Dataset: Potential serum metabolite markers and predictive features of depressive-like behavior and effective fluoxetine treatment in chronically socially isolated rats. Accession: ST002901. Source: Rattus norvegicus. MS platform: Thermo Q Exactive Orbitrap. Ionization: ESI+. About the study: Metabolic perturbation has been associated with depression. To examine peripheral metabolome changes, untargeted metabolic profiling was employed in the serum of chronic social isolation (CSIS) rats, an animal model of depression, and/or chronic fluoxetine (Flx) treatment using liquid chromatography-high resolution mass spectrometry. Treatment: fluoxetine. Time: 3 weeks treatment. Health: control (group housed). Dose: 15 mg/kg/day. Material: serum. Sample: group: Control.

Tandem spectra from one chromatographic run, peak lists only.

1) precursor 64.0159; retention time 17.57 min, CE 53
63.006 51
63.562 60
64.019 100

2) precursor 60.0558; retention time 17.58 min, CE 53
60.045 18
60.056 100
60.081 19

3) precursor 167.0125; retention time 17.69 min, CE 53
50.920 43
90.042 76
125.016 52
126.019 100

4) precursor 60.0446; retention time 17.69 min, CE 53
60.045 19
60.056 100
60.081 19

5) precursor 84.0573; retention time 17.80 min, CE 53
56.050 100
59.915 12

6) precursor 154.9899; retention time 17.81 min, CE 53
53.433 100
60.297 76
60.914 76
63.686 78
86.879 81
90.948 100
91.526 79
110.647 84

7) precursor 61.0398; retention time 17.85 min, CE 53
50.939 1
53.930 1
61.040 100

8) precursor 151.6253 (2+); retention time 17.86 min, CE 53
52.610 6
58.066 100
58.521 7
59.073 69
59.421 6
60.081 13
70.632 8
74.060 8
84.081 10
107.948 8
108.218 8
114.128 15
151.626 31
176.595 7
262.834 8

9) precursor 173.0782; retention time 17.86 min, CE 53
51.410 25
64.279 24
67.143 26
85.489 25
86.097 100
102.320 29
102.752 28
118.527 27

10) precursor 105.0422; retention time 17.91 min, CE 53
59.069 86
60.081 100
61.084 81
80.063 60

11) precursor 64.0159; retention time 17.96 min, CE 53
52.391 84
59.076 98
61.845 98
64.019 100

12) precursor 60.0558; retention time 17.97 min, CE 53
60.045 18
60.056 100
60.081 21

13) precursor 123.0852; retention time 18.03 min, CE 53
80.050 64
85.026 23
95.068 33
96.045 100

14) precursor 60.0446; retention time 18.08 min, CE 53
60.045 19
60.056 100
60.081 21

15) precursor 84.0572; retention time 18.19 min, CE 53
56.050 100

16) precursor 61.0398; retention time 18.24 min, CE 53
61.040 100
61.084 2

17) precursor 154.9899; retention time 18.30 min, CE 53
53.942 71
54.389 74
57.828 82
62.307 77
72.937 100
101.622 95
112.801 90
149.773 96

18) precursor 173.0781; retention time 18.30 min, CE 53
69.070 26
70.891 26
78.047 26
86.097 100
94.069 26
173.079 49

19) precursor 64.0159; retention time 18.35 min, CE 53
55.939 87
59.266 90
64.019 100

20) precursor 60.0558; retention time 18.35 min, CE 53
60.045 19
60.056 100
60.081 22

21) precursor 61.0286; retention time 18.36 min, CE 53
61.040 100
61.084 2

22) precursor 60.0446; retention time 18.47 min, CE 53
60.045 18
60.056 100
60.081 20

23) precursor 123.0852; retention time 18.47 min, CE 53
80.050 100
81.053 42
95.069 40
96.045 73
98.106 36

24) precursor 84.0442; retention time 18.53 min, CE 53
56.050 61
84.045 100

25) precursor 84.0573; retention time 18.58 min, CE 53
52.958 10
56.050 100

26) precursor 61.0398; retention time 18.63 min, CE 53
52.025 1
61.040 100

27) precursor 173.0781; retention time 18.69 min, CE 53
51.321 31
64.409 33
69.137 30
83.118 33
86.097 100
89.847 33
151.616 37
173.079 46

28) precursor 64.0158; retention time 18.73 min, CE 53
50.044 100

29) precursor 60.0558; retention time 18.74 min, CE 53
60.045 21
60.056 100
60.081 24

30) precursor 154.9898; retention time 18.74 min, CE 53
72.937 84
114.092 100
147.931 96
